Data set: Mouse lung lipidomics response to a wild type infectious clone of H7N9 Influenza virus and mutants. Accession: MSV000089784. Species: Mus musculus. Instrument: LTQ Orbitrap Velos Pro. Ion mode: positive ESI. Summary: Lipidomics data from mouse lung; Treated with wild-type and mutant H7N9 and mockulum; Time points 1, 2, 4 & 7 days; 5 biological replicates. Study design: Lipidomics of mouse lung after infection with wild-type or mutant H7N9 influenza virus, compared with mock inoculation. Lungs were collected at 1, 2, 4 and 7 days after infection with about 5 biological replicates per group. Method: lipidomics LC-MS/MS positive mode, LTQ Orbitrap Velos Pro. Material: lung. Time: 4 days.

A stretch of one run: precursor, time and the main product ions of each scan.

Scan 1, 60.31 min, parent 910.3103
892.6741:370 891.8337:96 874.8163:146 861.0110:204 850.6326:103 833.3765:999 832.5078:288 808.8025:345 650.5513:267 649.5823:518 628.5718:92 554.2485:116 533.1899:83 507.3607:87 504.3973:128 430.0778:121 429.0634:128 371.3044:150 357.1850:97 306.0434:917 283.1380:169 237.1335:159

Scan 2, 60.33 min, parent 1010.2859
978.6235:154 952.1249:123 930.7046:175 893.6589:122 728.7112:282 697.5728:188 696.6852:118 518.9918:164 503.1764:113 445.1254:361 435.4445:475 434.2606:779 433.3245:999 431.1873:174 429.1264:197 427.4177:133 371.1971:451 355.2076:561 341.2076:227 324.9594:178 281.1217:245 249.0672:114

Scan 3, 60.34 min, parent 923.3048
906.8958:393 905.6521:269 904.8461:154 891.4569:166 865.2437:230 863.6138:999 849.7899:222 846.3640:689 828.9243:176 814.4194:182 811.7367:356 800.1951:304 717.4258:244 705.5654:209 652.7493:304 639.2148:308 615.9238:150 527.4670:376 371.0357:278 356.0062:430 307.2198:156 236.0975:150

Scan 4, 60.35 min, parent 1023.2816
1005.9448:999 988.0538:65 984.2987:138 964.6454:84 963.8134:65 963.1149:157 948.8854:127 942.0659:123 903.7908:343 899.8278:215 875.8641:195 841.0698:122 766.5497:172 711.5479:137 706.7732:76 684.3139:146 641.5393:108 603.6310:99 505.3934:97 449.1857:197 412.2622:59 403.4510:70

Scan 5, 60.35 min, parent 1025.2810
1008.8420:435 1007.9905:772 1007.0317:374 990.0847:293 981.3931:999 965.7902:414 948.6459:187 919.3252:598 892.0828:291 762.8000:485 753.7629:160 725.6539:397 687.4977:775 676.7300:427 638.1646:219 595.4794:206 593.0393:219 389.2609:178 375.1304:342 372.1508:403 263.2705:302 209.1284:158

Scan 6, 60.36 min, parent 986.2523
968.3157:349 521.2150:290 504.1188:227 448.3043:243 447.1330:999 446.2003:460 445.1907:263 431.1722:576 375.1292:222 373.1796:340 371.2207:434 358.1640:303 357.1312:777 356.1185:482 355.1257:511 343.0958:491 342.0533:296 283.1253:374 282.1328:279 281.0568:486 269.3103:226 268.0557:217

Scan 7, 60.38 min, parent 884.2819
668.3187:13 315.0930:20 314.0976:33 313.0965:72 312.0985:42 311.0980:23 305.9807:407 242.0755:36 241.0721:175 240.0772:319 239.0759:999 238.0797:593 237.0791:935 227.0424:16 226.0596:15 225.0582:35 223.0647:24 165.0558:27 163.0601:59 149.0453:13 104.1074:44 98.1378:64

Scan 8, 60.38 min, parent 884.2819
836.0253:36 835.1904:999 833.6019:32 613.3003:13 611.2659:14 306.0074:14 241.0312:16 240.0217:20 239.0530:60 238.0685:35 237.0752:41

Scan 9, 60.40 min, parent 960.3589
943.7815:248 942.6758:999 926.1742:208 915.3763:197 902.0293:139 901.0718:81 900.3309:145 887.0315:67 883.7126:138 873.0023:65 865.6907:68 865.0404:81 858.6956:200 838.8888:157 812.8359:65 790.3911:93 784.7698:100 744.4496:65 654.4600:64 631.5636:86 531.3993:93 526.5240:144

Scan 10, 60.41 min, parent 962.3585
945.7740:219 944.7788:999 943.8875:313 930.5612:276 903.7146:209 902.6222:310 899.0549:216 888.8683:174 877.7225:185 875.6440:173 842.6774:185 822.7578:228 816.4919:269 800.2524:207 797.2932:171 789.5079:255 788.7963:305 758.7539:166 751.8926:190 733.6449:216 643.6257:202 577.3462:170

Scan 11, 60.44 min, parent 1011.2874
995.7792:394 994.9738:885 994.1085:862 966.1469:378 953.6638:319 562.9728:303 503.4407:416 446.3337:332 429.1765:622 389.3406:924 373.2558:777 372.0914:382 371.1555:462 357.1486:313 356.0524:989 355.0616:999 342.1621:449 341.1509:366 283.1877:304 282.3065:496 281.0102:471 267.0414:369

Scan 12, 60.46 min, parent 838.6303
820.7523:36 819.6794:21 791.6191:49 780.6024:113 779.6306:220 778.6464:520 777.7054:55 761.6917:23 756.5740:48 740.7347:11 715.6331:19 697.7163:31 655.6968:22 654.6425:74 653.6111:783 652.6285:57 651.7029:21 554.4349:16 524.4471:14 185.0515:11 184.0289:999

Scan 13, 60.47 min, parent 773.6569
773.6478:24 755.6542:145 714.6010:11 632.6553:125 185.0414:34 184.0214:999

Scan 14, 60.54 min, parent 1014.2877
996.8823:661 996.0687:794 978.4058:203 965.3330:220 956.1256:159 955.2817:248 952.0315:213 939.8300:218 913.9576:188 826.7875:193 810.8464:999 752.5524:200 686.9075:183 637.4998:149 447.9864:221 403.2096:211 389.4087:160 371.1456:201 365.1099:160 357.1585:295 355.1757:177 250.9251:168

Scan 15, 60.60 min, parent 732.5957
714.5819:96 592.4565:15 591.5956:999 394.2822:96 393.2655:172 392.2532:96 369.3027:21 368.2850:36 367.3660:17 366.2253:51 365.2221:93 364.2200:57 341.2642:23 340.2458:33 339.2534:23 183.9957:397

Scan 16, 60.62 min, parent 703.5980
686.7281:57 685.5850:733 667.9501:21 643.6757:65 615.5831:18 605.6457:70 603.6174:14 577.5226:12 562.6702:19 463.3706:13 392.3911:13 391.2913:206 390.2683:198 365.2621:999 364.2525:934 363.2086:25 340.3558:262 339.2990:248 314.2887:29 313.2638:29 267.2299:15 184.0184:957

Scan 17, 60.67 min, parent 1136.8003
1119.7869:36 1118.8101:999 1105.5857:16 1091.0990:27 1078.1891:25 1077.1901:19 1076.4004:21 1064.8727:16 1063.0873:22 974.8776:59 974.0133:29 956.8375:70 937.8804:17 898.7163:15 876.3243:18 812.9415:20 810.7938:27 794.9050:20 779.7836:18 650.6094:60 632.6575:278 465.4466:15

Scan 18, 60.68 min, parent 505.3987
496.9301:162 489.0573:139 488.2930:217 487.3606:999 469.4012:62 461.2923:81 460.3308:354 459.3449:61 449.4922:64 447.1609:399 445.3947:139 442.3206:65 417.1577:256 416.1968:57 415.2560:66 407.4082:53 343.0367:61 335.3072:56 283.0477:226 282.0468:145 280.9622:176 235.2712:86

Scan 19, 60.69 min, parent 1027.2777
1011.8131:237 1009.9865:999 1008.8701:528 994.9122:360 983.7068:180 967.8500:263 945.4817:179 939.7252:211 928.3304:169 833.5494:217 821.7872:166 811.5601:275 788.0815:222 785.9279:221 746.6519:412 745.5897:269 689.1698:399 647.6110:346 453.0966:311 420.4695:276 416.1820:235 404.2724:244

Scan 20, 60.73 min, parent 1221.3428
1187.3191:999 1162.6250:97 1080.4587:316 1064.9529:276 1011.7268:282 965.2966:112 963.7751:92 950.9624:185 926.0350:232 889.3796:81 816.0703:165 810.6661:260 785.5104:97 762.8942:114 738.6079:213 662.4720:87 533.2208:102 429.0696:386 416.0816:115 355.1518:144 281.0903:110 250.9858:95

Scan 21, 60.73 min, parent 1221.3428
1187.2179:193 1186.2927:999 1185.1946:494 1160.6707:244 1092.8967:165 1082.4381:102 1037.6847:293 981.4465:72 941.8905:239 825.6147:209 748.7330:191 647.3046:115 577.1774:94 504.2992:112 503.2543:130 445.2418:212 429.2907:774 371.2122:165 355.0829:89 269.9368:43

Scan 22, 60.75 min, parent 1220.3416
1185.3990:999 1184.2827:292 1160.3621:168 1144.8811:51 1104.1069:68 1103.0347:44 1075.0317:97 1045.7814:63 992.8602:80 980.2439:80 919.7463:57 913.6455:214 839.9524:106 832.3712:173 811.9069:65 758.4072:41 686.2997:64 593.2661:69 503.1461:75 429.1383:479 371.1434:92 355.1420:121

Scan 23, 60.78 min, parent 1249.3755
1233.0081:170 1207.9921:144 1187.4879:730 1186.8296:572 965.3208:151 717.3489:78 519.1508:90 505.0748:372 504.2501:353 503.3120:174 431.2935:212 430.1774:258 429.1765:652 390.9606:76 388.1554:92 372.1653:416 356.1918:341 355.1650:999 341.0534:165 328.8456:121 325.0718:230 281.0887:535

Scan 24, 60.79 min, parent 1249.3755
1186.5162:606 887.8486:51 785.7788:170 725.6349:57 652.2241:83 520.2859:67 519.4731:241 503.4737:115 502.6767:116 446.2365:91 430.1257:544 429.1895:999 416.9791:91 372.1497:129 371.1802:249 369.1998:74 356.1429:412 355.2026:307 341.9455:187 341.0883:224 325.1227:64 281.0558:481

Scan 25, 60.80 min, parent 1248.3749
1248.3899:165 1189.7332:50 1185.3508:700 963.3468:70 947.3041:53 933.3092:50 810.6216:79 665.4030:58 503.1720:499 445.1512:97 429.1491:999 415.8391:67 415.0542:66 375.3411:51 371.1577:210 369.2841:69 355.0547:558 341.0255:356 324.9755:153 299.0408:55 280.9829:277 266.9471:102

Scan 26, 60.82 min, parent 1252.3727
1189.3013:756 1187.5546:383 1172.5353:368 938.0161:241 811.6844:293 728.5186:576 594.1392:191 505.4602:237 503.2662:451 433.1711:443 431.1298:771 429.9829:872 357.1811:795 356.2226:514 355.1457:999 343.0761:537 341.9875:196 341.0044:451 296.1699:292 291.3401:242 284.1129:259 281.1504:484

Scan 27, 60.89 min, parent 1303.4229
1287.0560:227 1261.0859:85 1245.9637:176 1216.2361:149 1179.4946:122 1158.8123:155 1134.0037:119 1133.2822:99 1114.3311:89 1057.1400:125 1020.7032:73 997.9697:305 996.9286:999 968.8604:65 916.7122:79 881.8696:114 877.6141:70 811.5110:92 765.6801:44 479.4520:36 400.9897:133

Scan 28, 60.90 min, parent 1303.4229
1286.0802:146 1285.2643:129 1273.3014:45 1267.6864:125 1260.7629:79 1260.0441:44 1257.2223:84 1247.8739:122 1243.4691:50 1152.8827:67 1135.0923:38 1117.2817:60 1116.0203:133 1111.9564:71 1012.7372:124 996.9017:999 995.7319:82 964.4974:104 889.7770:106 835.1528:100 724.2817:57 535.3594:95

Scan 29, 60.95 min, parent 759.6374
742.7572:11 741.6648:168 700.5289:47 699.6013:41 661.6771:98 639.6000:10 618.6368:260 617.6890:27 504.1982:23 503.2522:17 491.3385:15 463.2309:20 421.4197:22 393.3564:19 392.3298:20 390.3225:10 281.0549:22 184.9490:56 183.9990:999

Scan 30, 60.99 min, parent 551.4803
534.2723:20 533.3058:21 495.2807:108 267.2045:999 239.2310:15 211.0905:25 197.0762:16 185.1087:11 183.1299:10

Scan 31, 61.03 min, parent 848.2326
816.3082:14 804.4819:14 789.5736:21 788.6306:31 707.6023:46 533.1200:53 503.1000:23 459.0824:70 445.1014:142 429.0718:94 385.1348:51 371.0399:145 355.0249:126 340.9140:52 311.0241:134 280.9958:16 266.8994:33 237.0192:999 206.9810:82 204.9358:15 184.0086:11

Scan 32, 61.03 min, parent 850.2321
357.0677:23 356.0696:13 355.0696:26 313.0958:16 312.0993:16 311.0979:50 299.0617:14 239.0757:229 238.0796:249 237.0791:999 223.0634:36 184.0733:45 163.0603:17

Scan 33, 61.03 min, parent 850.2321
790.6025:48 709.7080:73 461.1487:45 447.1403:79 445.0832:68 431.0485:72 429.0399:58 385.1639:42 373.0447:78 372.0244:54 371.0585:87 357.0200:56 356.0480:48 355.0003:81 341.0331:45 313.0826:56 312.0025:49 311.0446:95 238.9842:319 237.9857:337 237.0049:999 206.9758:89

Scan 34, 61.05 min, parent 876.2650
858.6016:161 857.7692:186 839.6935:31 831.5856:31 817.5785:156 816.6417:166 815.5740:132 812.8073:36 799.7727:26 798.8838:57 791.7059:26 757.5662:36 756.5927:61 735.7021:228 734.5680:999 690.4932:69 592.3513:28 444.9659:26 429.1734:25 371.1589:29 236.9482:81 183.9350:68

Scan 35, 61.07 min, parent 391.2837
374.2991:10 373.3356:78 355.3228:12 346.2244:11 331.2261:12 328.2261:18 317.3707:10 293.2826:25 292.3354:17 289.2297:14 279.9271:28 279.1125:963 278.2874:34 261.0609:213 259.8313:13 233.1427:22 166.9538:220 149.8097:14 148.9597:999 113.0586:321

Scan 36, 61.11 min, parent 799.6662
781.7128:183 756.5790:23 755.6671:15 740.6536:33 739.6104:27 658.6687:109 657.7124:16 184.0454:999

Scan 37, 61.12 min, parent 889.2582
871.6844:604 870.6904:399 853.9608:68 853.2338:78 844.9946:115 844.0026:210 830.6719:350 829.6145:999 828.5703:292 825.9331:211 807.8035:124 804.7208:67 802.6659:102 801.6249:364 756.7804:69 705.6898:123 704.6423:106 703.6910:166 605.3928:142 506.3951:73 504.3792:69 184.0172:198

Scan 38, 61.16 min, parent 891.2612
873.8058:172 855.7805:60 846.7524:33 845.9005:46 833.8950:135 832.8607:111 831.6478:177 830.5125:42 827.8534:43 816.8384:50 809.8898:39 808.7080:51 792.6243:41 771.6503:39 755.9714:44 750.5264:35 706.6112:85 705.7272:80 687.7123:46 631.3060:39 184.8431:60 183.9811:999

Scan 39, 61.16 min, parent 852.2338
359.0643:14 358.0672:11 357.0674:35 356.0672:11 355.0700:17 314.0987:17 313.0962:34 312.0985:22 311.0988:30 241.0719:35 240.0767:108 239.0757:560 238.0795:421 237.0790:999 225.0594:19 223.0641:25 184.0730:130 163.0604:20

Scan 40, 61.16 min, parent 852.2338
793.6277:71 792.7128:103 710.7787:62 448.1898:61 447.1845:142 446.2202:64 431.1707:99 387.1745:66 373.1049:148 372.1378:109 357.1011:107 343.0696:62 313.1917:99 312.1170:75 311.1100:128 241.0880:78 240.1682:146 239.0822:788 238.0749:448 237.0872:999 209.1324:88 207.0748:73

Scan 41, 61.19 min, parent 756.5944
738.6257:233 712.6313:13 698.6892:24 697.5377:999 696.6808:42 615.6278:98 573.5413:133 551.5704:18 421.2024:11 420.3167:456 418.3224:39 393.3273:87 392.3077:388 390.9795:29 390.3080:522 388.2832:18 367.3673:141 365.3102:114 364.2840:165 337.3100:97 184.0503:11

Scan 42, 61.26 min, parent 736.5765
612.5681:21 186.0776:112 185.0769:251 184.0732:999 124.9998:34

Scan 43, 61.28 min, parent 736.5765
719.7236:11 718.7156:22 691.7061:21 638.7805:11 612.6476:222 551.6044:13 498.4303:20 497.5053:12 186.0065:122 185.0142:345 184.0401:999

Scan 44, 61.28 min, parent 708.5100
607.3896:106 551.3272:508 495.2654:999 439.2025:191 383.1405:15 186.0772:18 185.0768:51 184.0730:190 124.9997:12

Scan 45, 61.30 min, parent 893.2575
875.7675:281 874.7267:86 847.9354:85 835.7122:861 834.6963:138 833.7821:152 832.9753:115 815.9797:61 812.6245:49 811.6764:999 810.7356:581 808.7131:210 806.5696:74 782.5924:70 757.6786:117 708.6735:94 707.7070:85 605.6039:79 557.4078:92 544.3061:55 525.3416:54 184.0817:126

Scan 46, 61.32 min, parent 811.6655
793.7076:173 753.5432:29 752.5768:868 751.6022:999 670.6984:19 628.5857:142 627.5913:134 606.6917:13 605.6534:10 184.8752:30 184.0128:839

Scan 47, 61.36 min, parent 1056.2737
1040.0151:341 1038.9655:350 1012.0337:186 784.6622:139 520.1726:299 504.1554:148 503.1752:233 446.0579:529 445.0680:400 430.1249:236 429.1361:528 372.0403:499 371.0947:894 356.0760:589 355.0222:999 342.0168:158 341.0699:342 324.9578:178 280.9601:363 267.9862:140 266.9576:327 250.8983:163

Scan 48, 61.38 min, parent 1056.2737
1038.9832:261 1037.9685:350 995.9471:226 813.7064:94 784.6807:80 774.6488:124 748.6115:83 745.6636:141 675.6208:91 519.2308:203 503.0876:108 445.0091:994 430.2278:94 429.1078:591 371.0629:970 355.0485:999 340.9954:492 327.0450:83 325.0571:151 280.9767:711 266.9832:388 250.9737:198

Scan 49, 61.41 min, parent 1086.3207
1068.9520:78 1052.4408:310 1038.2120:999 1037.0624:166 800.1882:53 799.2946:34 578.1696:60 577.2944:33 504.1231:139 503.1331:188 445.2410:49 430.2276:210 429.1602:162 372.1682:58 371.1443:42 356.0463:175 355.0734:332 342.0314:61 341.1158:51 282.0482:35 281.0668:52 267.0063:68

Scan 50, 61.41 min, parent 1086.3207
1068.1152:17 1051.3699:252 1050.5574:31 1037.2333:999 1035.9882:75 1021.2933:18 1020.5914:27 927.9762:20 577.2708:115 519.0625:21 503.1714:306 445.1844:72 429.0879:347 415.1229:22 371.1385:79 355.8083:41 355.0354:528 341.0047:116 325.1087:36 281.0694:131 267.0272:55 265.0443:23

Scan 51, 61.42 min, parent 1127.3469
1110.9580:360 1110.0316:257 1098.2035:349 1083.0188:695 1069.2886:381 1067.4606:671 1040.8756:548 982.2308:383 979.4460:603 965.2369:236 942.9319:336 930.6066:271 891.1680:203 836.7694:863 835.8845:999 805.5583:283 786.0481:224 774.6996:543 756.5601:416 544.3407:296 498.4536:190 320.2234:344

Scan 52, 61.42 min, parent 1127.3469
1110.0270:683 1109.1078:706 1083.1652:806 1082.0122:388 1069.2177:533 1068.1096:398 1046.1917:356 1013.1377:439 987.8882:490 887.4253:454 870.4713:317 869.6195:787 842.8046:410 817.9054:388 788.2300:816 760.5137:330 759.6450:423 511.1987:362 429.1586:999 403.1254:319 393.2280:648 268.0137:446

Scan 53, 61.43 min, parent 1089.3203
1054.3538:361 1040.3025:999 1038.4911:72 1024.2434:94 579.1674:46 506.1171:60 505.1626:75 504.1635:140 503.2189:58 447.2132:35 432.1172:118 431.2101:114 430.2023:172 429.1361:112 374.1258:38 358.0281:40 357.0999:154 356.1285:195 355.0265:172 282.1317:34 281.1510:108 266.9856:76

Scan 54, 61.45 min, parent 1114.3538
1052.4734:410 1051.4945:98 1038.2830:999 578.2192:254 577.2300:210 519.3369:145 504.2737:569 503.2523:713 446.1852:87 445.2794:271 430.2405:211 429.1526:578 372.2213:97 356.1785:552 355.0525:911 342.0912:154 341.0572:246 282.0798:151 281.1493:314 268.0356:76 267.0012:119 251.1679:74

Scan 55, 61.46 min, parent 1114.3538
1051.3973:127 1037.2559:464 1036.4741:70 1021.0405:34 799.1783:30 651.1945:34 577.0605:72 519.1343:49 503.0884:480 502.2058:48 445.0797:157 429.0826:545 415.2830:29 371.0771:142 358.9414:31 355.0408:999 340.9747:297 325.0034:31 281.0438:448 267.0047:157 265.0294:28 250.9213:41

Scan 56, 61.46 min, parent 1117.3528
1054.4395:515 1040.3513:751 1039.1899:358 579.3177:138 506.1599:221 505.1197:208 504.4191:314 503.2334:241 431.1533:436 430.2256:573 429.1166:343 373.1830:176 372.0782:156 371.2558:264 358.1154:176 357.1089:999 356.0946:759 355.0451:870 341.0370:182 283.0150:347 281.0367:521 268.9570:139

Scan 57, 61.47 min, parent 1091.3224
1073.0756:75 1056.3900:505 1042.2731:999 1041.3748:143 1040.3549:98 507.2087:110 506.2188:140 505.0976:104 433.1766:73 432.1458:64 431.1357:156 430.1309:79 429.2297:115 371.1631:71 359.0322:65 358.1351:139 357.0319:207 356.1576:114 355.1124:197 343.0040:77 283.0437:97 282.1448:101

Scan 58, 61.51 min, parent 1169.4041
1161.3225:241 1153.0229:809 1152.2039:999 1151.5513:408 1135.9983:218 1134.2246:271 1126.1248:222 1124.0413:595 1123.2968:269 1122.5026:324 1117.4095:242 1081.8320:256 1028.9038:217 1010.0542:226 913.3817:189 836.6991:390 835.8705:735 830.9153:198 740.8470:203 513.4998:242 504.2114:346 429.1960:206

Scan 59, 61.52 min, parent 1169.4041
1153.2831:222 1152.1180:874 1151.3088:999 1137.9980:429 1134.1334:605 1110.9463:283 1109.8173:394 1109.0779:305 1013.6205:309 1009.8004:383 912.8752:337 882.9502:227 870.7578:226 866.6339:280 863.8295:359 837.7394:337 835.9664:366 807.6582:457 768.5453:242 586.4767:223 430.0641:226 356.1261:354

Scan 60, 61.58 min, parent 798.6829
781.8149:18 780.7260:999 766.1448:21 756.5443:26 755.6062:196 740.6174:47 739.5854:442 738.6251:33 737.7317:30 675.6479:15 657.6373:904 656.6489:53 655.8033:14 636.6134:61 618.7078:148 616.6864:18 615.6295:50 614.5806:14 613.6273:30 600.8517:15 185.0106:42 183.9934:525

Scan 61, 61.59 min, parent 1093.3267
1093.3728:999 1092.4590:843

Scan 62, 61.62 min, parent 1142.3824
1126.5216:695 1125.1357:999 1106.7748:425 1098.1063:254 1095.4495:256 1084.0525:250 1083.0354:809 1061.9832:247 1017.2389:363 1011.8370:259 957.0558:320 935.9856:322 834.1504:317 818.3575:439 811.8077:287 774.7205:259 756.7365:290 565.9953:285 539.4723:314 519.4185:389 490.1131:244 447.1760:370

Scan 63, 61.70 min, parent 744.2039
603.5322:31 429.0892:30 415.0366:158 381.3361:28 367.3203:72 359.0284:303 355.0695:146 353.3047:29 344.9761:113 341.0179:218 339.2892:43 326.9651:32 299.0617:405 285.0097:97 281.0511:316 239.0945:84 225.0427:136 221.0841:166 184.0731:999 167.0555:63 149.0448:300 147.0654:25
